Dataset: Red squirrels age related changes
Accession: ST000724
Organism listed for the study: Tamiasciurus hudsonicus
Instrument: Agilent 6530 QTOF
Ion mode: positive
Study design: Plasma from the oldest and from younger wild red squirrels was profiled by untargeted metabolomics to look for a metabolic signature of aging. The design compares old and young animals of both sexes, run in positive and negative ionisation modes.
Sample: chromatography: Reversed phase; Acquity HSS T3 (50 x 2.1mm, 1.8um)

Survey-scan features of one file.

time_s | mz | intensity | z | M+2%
1175 | 383.221 | 1.2e4 | 1 | -
1175 | 367.248 | 4.1e3 | 1 | -
1175 | 325.214 | 3.8e3 | 1 | -
1176 | 458.348 | 8.6e3 | 1 | -
1177 | 637.354 | 3.3e3 | 1 | 15
1179 | 298.274 | 8.4e3 | 1 | 5
1179 | 536.335 | 4.0e3 | 1 | -
1179 | 334.143 | 3.5e3 | - | -
1180 | 312.160 | 1.1e4 | - | -
1180 | 267.193 | 4.1e3 | - | -
1181 | 565.307 | 6.6e3 | 1 | 11
1181 | 606.332 | 3.1e3 | 1 | 16
1181 | 983.678 | 4.8e3 | 1 | 32
1182 | 319.227 | 6.0e3 | 1 | -
1182 | 233.154 | 3.8e3 | - | -
1182 | 255.137 | 5.1e3 | - | -
1182 | 337.234 | 3.4e3 | 1 | -
1183 | 301.216 | 8.6e3 | 1 | -
1184 | 335.221 | 9.0e3 | 1 | -
1185 | 357.278 | 6.3e3 | 1 | -
1185 | 396.311 | 6.2e3 | 1 | -
1186 | 143.961 | 8.6e3 | - | -
1186 | 184.988 | 7.8e3 | - | -
1186 | 277.183 | 3.9e3 | - | -
1186 | 375.214 | 3.5e3 | - | -
1186 | 291.196 | 1.7e4 | 1 | -
1187 | 401.232 | 3.5e3 | 1 | -
1187 | 479.337 | 5.0e3 | 1 | 11
1187 | 186.983 | 3.3e3 | - | -
1188 | 116.986 | 5.0e3 | - | -
1188 | 96.962 | 3.3e3 | - | -
1188 | 367.246 | 4.7e3 | 1 | -
1188 | 357.204 | 3.4e3 | 1 | -
1189 | 301.142 | 4.3e3 | 1 | -
1190 | 145.955 | 3.6e3 | - | -
1191 | 221.152 | 3.0e3 | - | -
1192 | 235.170 | 2.0e4 | 1 | -
1192 | 327.080 | 1.9e4 | 1 | -
1192 | 263.163 | 3.9e3 | - | -
1194 | 615.246 | 1.9e4 | - | -
1194 | 599.250 | 1.0e4 | 1 | -
1194 | 99.970 | 3.1e3 | - | -
1194 | 637.227 | 8.4e3 | 1 | 19
1194 | 258.279 | 7.7e3 | 1 | -
1195 | 255.137 | 6.0e3 | 1 | -
1196 | 233.155 | 3.6e3 | - | -
1198 | 367.231 | 3.3e3 | - | -
1199 | 296.223 | 5.2e3 | - | -
1200 | 558.318 | 2.3e4 | 1 | 12
1200 | 518.325 | 7.2e3 | - | -
1200 | 361.237 | 5.4e3 | 1 | -
1200 | 391.202 | 4.0e3 | - | -
1200 | 71.086 | 3.6e3 | - | -
1200 | 359.220 | 2.4e4 | 1 | -
1200 | 149.023 | 1.8e4 | 1 | -
1200 | 579.294 | 1.2e4 | 1 | -
1200 | 337.234 | 3.8e3 | - | -
1201 | 453.189 | 3.3e3 | 1 | -
1201 | 399.214 | 3.0e3 | 1 | -
1202 | 445.331 | 9.1e3 | 1 | 9
1202 | 463.342 | 8.2e3 | - | -
1202 | 622.303 | 5.8e3 | 1 | -
1202 | 252.127 | 4.6e3 | - | -
1202 | 691.445 | 4.3e3 | 1 | 16
1202 | 612.291 | 3.8e3 | - | -
1202 | 961.696 | 1.4e4 | 1 | 24
1202 | 606.331 | 1.1e4 | 1 | 14
1202 | 299.119 | 4.3e3 | - | -
1202 | 351.225 | 4.0e3 | 1 | -
1202 | 743.504 | 3.3e3 | 2 | -
1202 | 309.127 | 3.0e3 | - | -
1203 | 526.410 | 3.6e3 | 1 | -
1203 | 624.310 | 3.3e3 | - | -
1203 | 598.323 | 3.1e3 | - | -
1203 | 597.334 | 3.3e3 | - | -
1204 | 385.236 | 8.3e3 | 1 | -
1206 | 330.248 | 1.0e4 | - | -
1206 | 372.312 | 1.7e4 | 1 | 4
1208 | 319.225 | 5.0e3 | 1 | -
1208 | 203.179 | 3.2e3 | 1 | -
1208 | 359.220 | 1.9e4 | 1 | -
1209 | 335.221 | 1.4e4 | 1 | -
1210 | 358.136 | 1.7e4 | - | -
1210 | 396.128 | 7.0e3 | - | -
1211 | 374.110 | 1.5e4 | - | -
1211 | 332.121 | 7.4e3 | - | -
1211 | 483.138 | 6.4e3 | 1 | -
1211 | 596.263 | 7.2e3 | 1 | 23
1211 | 911.361 | 6.9e3 | 1 | 45
1212 | 438.721 | 3.3e3 | - | -
1212 | 923.390 | 1.3e4 | 1 | -
1213 | 642.256 | 8.7e3 | 1 | -
1213 | 249.199 | 3.7e3 | - | -
1213 | 618.251 | 3.4e3 | 1 | 40
1213 | 968.317 | 3.1e3 | - | -
1213 | 893.382 | 1.9e4 | 1 | -
1213 | 857.434 | 1.8e4 | 1 | -
1213 | 647.216 | 1.0e4 | 1 | 51
1213 | 877.409 | 9.7e3 | 1 | -
1213 | 615.237 | 6.6e3 | 1 | -
1213 | 917.374 | 6.2e3 | 1 | 31
1213 | 319.128 | 3.7e3 | - | -
1213 | 189.030 | 3.3e3 | - | -
1213 | 609.245 | 3.2e3 | - | -
1214 | 323.134 | 1.1e4 | - | -
1214 | 261.162 | 1.0e4 | 1 | -
1214 | 563.328 | 1.0e4 | 1 | -
1214 | 324.229 | 9.4e3 | 1 | -
1214 | 569.249 | 7.7e3 | 1 | 52
1214 | 886.382 | 4.9e3 | - | -
1214 | 646.207 | 4.9e3 | - | -
1214 | 318.131 | 7.0e3 | - | -
1214 | 93.046 | 6.4e3 | - | -
1214 | 882.426 | 3.1e3 | - | -
1215 | 887.388 | 7.4e3 | - | -
1215 | 577.796 | 7.0e3 | 2 | -
1215 | 573.386 | 4.2e3 | - | -
1215 | 670.284 | 4.2e3 | - | -
1215 | 591.397 | 2.2e4 | 1 | 11
1215 | 617.254 | 6.2e3 | - | -
1215 | 461.266 | 4.1e3 | - | -
1216 | 615.346 | 3.3e3 | 1 | -
1216 | 647.310 | 7.2e3 | 1 | 43
1216 | 646.311 | 4.5e3 | - | -
1216 | 935.472 | 3.0e3 | - | -
1217 | 897.396 | 6.0e3 | - | -
1217 | 438.719 | 4.2e3 | - | -
1218 | 595.263 | 2.0e4 | 1 | -
1218 | 560.339 | 7.2e3 | 1 | -
1218 | 483.136 | 6.5e3 | 1 | -
1218 | 599.255 | 3.4e3 | - | -
1218 | 396.126 | 7.2e3 | - | -
1218 | 364.102 | 5.8e3 | - | -
1218 | 375.113 | 3.5e3 | - | -
1219 | 246.009 | 1.7e4 | 1 | -
1219 | 358.135 | 1.7e4 | - | -
1219 | 349.134 | 4.4e3 | 1 | -
1219 | 330.122 | 4.3e3 | - | -
1219 | 123.509 | 3.6e3 | - | -
1219 | 334.121 | 3.1e3 | - | -
1219 | 204.983 | 5.5e3 | - | -
1219 | 200.085 | 3.8e3 | 2 | -
1220 | 645.311 | 1.1e4 | - | -
1220 | 644.304 | 8.5e3 | - | -
1220 | 929.467 | 5.4e3 | 1 | -
1220 | 526.266 | 7.9e3 | 1 | -
1220 | 113.097 | 4.1e3 | - | -
1220 | 935.487 | 4.1e3 | 1 | -
1220 | 319.242 | 3.5e3 | 1 | -
1221 | 327.254 | 2.3e4 | 1 | 4
1221 | 663.416 | 1.1e4 | 1 | 13
1221 | 315.176 | 1.1e4 | 2 | -
1221 | 211.137 | 9.2e3 | - | -
1221 | 185.118 | 7.9e3 | - | -
1221 | 669.430 | 6.0e3 | 1 | -
1221 | 259.205 | 4.3e3 | - | -
1221 | 139.112 | 3.7e3 | - | -
1221 | 183.139 | 3.6e3 | - | -
1221 | 309.242 | 3.4e3 | - | -
1221 | 679.387 | 3.3e3 | - | -
1221 | 625.470 | 3.0e3 | 1 | -
1221 | 351.192 | 1.6e4 | - | -
1221 | 345.266 | 8.8e3 | 1 | -
1221 | 367.158 | 8.0e3 | 1 | 64
1221 | 176.097 | 6.7e3 | 2 | -
1221 | 398.177 | 6.0e3 | 1 | -
1221 | 157.122 | 5.7e3 | - | -
1221 | 332.211 | 5.1e3 | - | -
1221 | 196.611 | 4.7e3 | - | -
1221 | 358.292 | 3.7e3 | - | -
1222 | 359.216 | 3.3e3 | 1 | -
1223 | 357.205 | 4.0e3 | - | -
1224 | 352.224 | 8.9e3 | 1 | -
1224 | 583.288 | 6.3e3 | - | -
1224 | 265.145 | 1.9e4 | 1 | -
1224 | 221.154 | 5.3e3 | - | -
1224 | 223.134 | 4.0e3 | - | -
1224 | 391.241 | 3.2e3 | - | -
1225 | 99.970 | 3.1e3 | - | -
1226 | 266.206 | 3.3e3 | - | -
1226 | 182.985 | 7.2e3 | - | -
1226 | 244.227 | 3.4e3 | 1 | -
1227 | 184.986 | 7.9e3 | - | -
1227 | 243.137 | 4.4e3 | - | -
1227 | 172.977 | 7.9e3 | - | -
1227 | 97.970 | 4.0e3 | - | -
1227 | 422.327 | 3.8e3 | 1 | -
1227 | 145.955 | 3.7e3 | - | -
1228 | 143.960 | 9.1e3 | - | -
1228 | 140.994 | 3.2e3 | - | -
1228 | 110.009 | 3.8e3 | - | -
1228 | 113.965 | 3.2e3 | - | -
1229 | 158.998 | 9.1e3 | - | -
1229 | 560.335 | 4.7e3 | 1 | -
1229 | 383.223 | 3.0e3 | - | -
1230 | 922.010 | 1.0e4 | 1 | -
1232 | 385.235 | 3.0e3 | - | -
1233 | 421.221 | 4.5e3 | - | -
1233 | 129.981 | 3.0e3 | - | -
1233 | 378.264 | 3.9e3 | - | -
1234 | 383.221 | 1.1e4 | 1 | -
1236 | 560.335 | 6.8e3 | 1 | -
1236 | 224.126 | 3.0e3 | - | -
1236 | 373.271 | 1.4e4 | 1 | -
1236 | 431.278 | 9.3e3 | - | -
1236 | 356.264 | 7.1e3 | 1 | -
1236 | 355.263 | 6.6e3 | - | -
1237 | 337.236 | 4.2e3 | - | -
1237 | 343.156 | 4.3e3 | 1 | -
1238 | 163.075 | 1.2e4 | 1 | -
1238 | 371.198 | 1.2e4 | 1 | -
1238 | 331.206 | 3.3e3 | 1 | -
1238 | 505.277 | 7.8e3 | 1 | -
1238 | 126.979 | 7.8e3 | - | -
1238 | 271.240 | 4.7e3 | 1 | -
1239 | 96.962 | 3.1e3 | - | -
1240 | 582.251 | 7.7e3 | 1 | -
1240 | 583.252 | 5.1e3 | - | -
1242 | 355.230 | 4.7e3 | - | -
1242 | 357.279 | 1.9e4 | 1 | -
1242 | 373.237 | 1.2e4 | 1 | -
1242 | 398.327 | 9.9e3 | 1 | 8
1242 | 97.969 | 4.5e3 | - | -
1242 | 333.236 | 4.0e3 | - | -
1242 | 375.283 | 3.1e3 | - | -
1243 | 172.976 | 7.6e3 | - | -
1243 | 315.233 | 3.6e3 | - | -
1243 | 140.994 | 3.2e3 | - | -
1243 | 282.280 | 1.0e4 | - | -
1244 | 182.985 | 7.2e3 | - | -
1244 | 289.156 | 6.5e3 | 1 | -
1244 | 110.009 | 4.0e3 | - | -
1244 | 142.969 | 3.6e3 | - | -
1245 | 158.998 | 1.0e4 | - | -
1246 | 113.964 | 3.9e3 | - | -
1247 | 128.988 | 5.9e3 | - | -
1249 | 579.293 | 4.6e3 | - | -
1249 | 57.071 | 3.9e3 | - | -
1249 | 249.183 | 3.0e3 | - | -
1250 | 591.316 | 4.8e3 | 1 | 19
1251 | 560.336 | 5.1e3 | 1 | -
1251 | 562.350 | 4.4e3 | 1 | -
1252 | 267.173 | 7.9e3 | 1 | -
1252 | 289.155 | 1.3e4 | 1 | -
1253 | 432.311 | 2.1e4 | 1 | 5
1253 | 313.145 | 1.4e4 | 1 | -
1253 | 244.639 | 6.6e3 | 2 | -
1253 | 414.300 | 5.3e3 | - | -
1253 | 488.271 | 4.1e3 | 1 | -
1253 | 339.251 | 6.6e3 | 1 | -
1253 | 91.055 | 3.3e3 | - | -
1256 | 351.219 | 3.6e3 | - | -
1257 | 365.211 | 8.3e3 | 1 | -
1257 | 415.246 | 3.2e3 | - | -
1258 | 333.243 | 4.8e3 | - | -
1258 | 205.086 | 1.3e4 | 1 | -
1258 | 579.294 | 6.3e3 | 1 | -
1258 | 389.232 | 6.0e3 | 1 | -
1258 | 415.316 | 4.6e3 | - | -
1258 | 335.222 | 4.2e3 | 1 | -
1259 | 315.229 | 5.9e3 | - | -
1259 | 332.262 | 5.5e3 | - | -
1259 | 455.317 | 4.7e3 | 1 | -
1259 | 335.219 | 4.6e3 | - | -
1259 | 330.336 | 3.8e3 | 1 | -
1260 | 584.333 | 4.8e3 | 1 | -
1260 | 562.351 | 5.5e3 | 1 | 10
1261 | 277.216 | 2.0e4 | 1 | -
1261 | 265.179 | 3.5e3 | - | -
1263 | 140.991 | 3.5e3 | - | -
1265 | 365.213 | 6.4e3 | 1 | -
1265 | 397.238 | 7.2e3 | 1 | 12
1266 | 239.165 | 1.9e4 | 1 | -
1267 | 302.306 | 2.3e4 | 1 | -
1267 | 378.242 | 2.0e4 | 1 | -
1267 | 359.221 | 5.2e3 | 1 | -
1268 | 333.201 | 4.2e3 | - | -
1268 | 980.150 | 3.1e3 | - | -
1268 | 326.379 | 5.1e3 | 1 | -
1269 | 393.262 | 1.5e4 | 1 | 7
1270 | 315.225 | 3.8e3 | - | -
1271 | 339.250 | 1.1e4 | 1 | -
1271 | 319.226 | 2.2e4 | 1 | 9
1271 | 279.231 | 1.4e4 | 1 | -
1272 | 448.343 | 5.9e3 | - | -
1274 | 293.210 | 2.3e4 | 1 | -
1274 | 333.205 | 1.4e4 | 1 | -
1274 | 253.217 | 7.2e3 | 1 | -
1274 | 383.224 | 4.3e3 | - | -
1275 | 361.236 | 3.6e3 | - | -
1276 | 365.212 | 9.8e3 | 1 | -
1276 | 337.236 | 4.5e3 | - | -
1277 | 265.180 | 3.7e3 | 1 | -
1277 | 540.367 | 6.6e3 | 1 | -
1277 | 562.348 | 3.5e3 | 1 | -
1278 | 281.248 | 1.3e4 | 1 | -
1278 | 358.279 | 8.3e3 | - | -
1278 | 299.259 | 5.1e3 | 1 | -
1278 | 309.208 | 4.3e3 | 1 | -
1278 | 315.230 | 5.0e3 | - | -
1278 | 269.211 | 3.8e3 | - | -
1280 | 402.357 | 3.8e3 | 1 | -
1281 | 371.327 | 1.0e4 | - | -
1281 | 393.305 | 4.2e3 | - | -
1281 | 353.235 | 3.5e3 | - | -
1282 | 413.266 | 6.0e3 | - | -
1282 | 372.346 | 2.1e4 | 1 | -
1283 | 383.222 | 7.1e3 | 1 | -
1284 | 385.236 | 4.7e3 | 1 | -
1285 | 490.291 | 1.5e4 | 1 | -
1287 | 361.235 | 3.3e3 | 1 | -
1288 | 255.232 | 1.3e4 | 1 | -
1288 | 269.209 | 1.8e4 | 1 | -
1288 | 313.235 | 5.7e3 | - | -
1288 | 247.227 | 4.0e3 | 1 | -
1289 | 450.359 | 5.2e3 | - | -
1291 | 397.239 | 7.3e3 | 1 | -
1291 | 333.203 | 4.7e3 | - | -
1291 | 421.238 | 7.8e3 | - | -
1291 | 126.984 | 4.8e3 | - | -
1291 | 399.251 | 4.5e3 | - | -
1291 | 140.993 | 4.4e3 | - | -
1291 | 395.247 | 3.1e3 | - | -
1292 | 301.215 | 1.4e4 | 1 | -
1292 | 345.210 | 1.0e4 | 1 | -
1293 | 277.216 | 9.6e3 | 1 | -
1293 | 611.427 | 5.8e3 | 1 | -
1293 | 303.232 | 5.9e3 | 1 | -
1294 | 167.020 | 4.7e3 | - | -
1294 | 347.222 | 4.0e3 | - | -
1294 | 293.210 | 2.2e4 | 1 | -
1294 | 253.215 | 3.9e3 | - | -
1294 | 207.174 | 3.0e3 | - | -
1295 | 313.236 | 5.6e3 | - | -
1295 | 333.188 | 7.7e3 | - | -
1295 | 531.222 | 5.6e3 | 1 | -
1296 | 637.443 | 1.8e4 | 1 | -
1296 | 631.425 | 1.7e4 | 1 | -
1296 | 927.660 | 5.5e3 | 1 | -
1296 | 261.221 | 5.1e3 | 1 | -
1296 | 353.169 | 4.6e3 | - | -
1296 | 503.334 | 4.5e3 | 1 | 18
1296 | 377.191 | 4.3e3 | - | -
1296 | 332.149 | 3.7e3 | - | -
1296 | 463.237 | 3.6e3 | 1 | -
1296 | 653.413 | 3.5e3 | 1 | -
1296 | 557.457 | 3.4e3 | 1 | -
1296 | 649.400 | 3.1e3 | 1 | 72
1296 | 376.219 | 3.1e3 | - | -
1296 | 401.196 | 5.4e3 | - | -
1296 | 429.266 | 3.5e3 | 1 | -
1298 | 551.194 | 5.8e3 | - | -
1298 | 344.231 | 4.6e3 | - | -
1298 | 529.211 | 3.5e3 | - | -
1298 | 401.750 | 3.1e3 | - | -
1298 | 471.275 | 2.1e4 | 1 | -
1298 | 401.285 | 9.2e3 | - | -
1298 | 518.326 | 8.7e3 | - | -
1298 | 540.314 | 4.1e3 | 1 | -
1298 | 449.292 | 3.5e3 | - | -
1298 | 368.352 | 3.2e3 | - | -
1299 | 487.274 | 3.7e3 | - | -
1299 | 938.574 | 3.4e3 | 1 | -
1299 | 253.632 | 2.1e4 | 2 | -
1299 | 163.039 | 3.3e3 | - | -
1300 | 361.236 | 9.5e3 | - | -
1300 | 416.316 | 4.2e3 | - | -
1300 | 459.308 | 3.3e3 | 1 | -
1301 | 542.326 | 1.4e4 | 1 | -
1301 | 564.308 | 8.2e3 | 1 | -
1302 | 445.314 | 8.7e3 | 1 | -
1302 | 255.232 | 5.3e3 | 1 | -
1302 | 295.227 | 2.2e4 | 1 | -
1302 | 322.273 | 9.0e3 | - | -
1302 | 282.279 | 4.0e3 | - | -
1302 | 397.239 | 3.8e3 | - | -
1303 | 351.242 | 4.4e3 | - | -
1303 | 337.237 | 4.0e3 | 1 | -
1303 | 277.217 | 9.3e3 | - | -
1303 | 293.211 | 6.7e3 | 1 | -
1303 | 351.189 | 5.4e3 | - | -
1303 | 267.216 | 5.3e3 | 1 | 16
1303 | 313.239 | 4.9e3 | - | -
1303 | 286.225 | 3.1e3 | - | -
1303 | 500.284 | 3.0e3 | - | -
1304 | 516.308 | 1.7e4 | - | -
1304 | 266.640 | 3.5e3 | - | -
1305 | 405.263 | 1.2e4 | 1 | -
1305 | 489.339 | 6.7e3 | - | -
1305 | 452.372 | 4.1e3 | - | -
1305 | 551.197 | 8.9e3 | 1 | -
1305 | 315.194 | 7.5e3 | 1 | -
1305 | 529.210 | 5.2e3 | 1 | 15
1306 | 429.299 | 6.3e3 | 1 | -
1306 | 484.323 | 5.6e3 | - | -
1306 | 511.327 | 5.1e3 | - | -
1306 | 267.214 | 4.4e3 | 1 | -
1307 | 167.018 | 4.8e3 | - | -
1307 | 282.278 | 4.1e3 | - | -
1307 | 487.303 | 3.3e3 | 1 | -
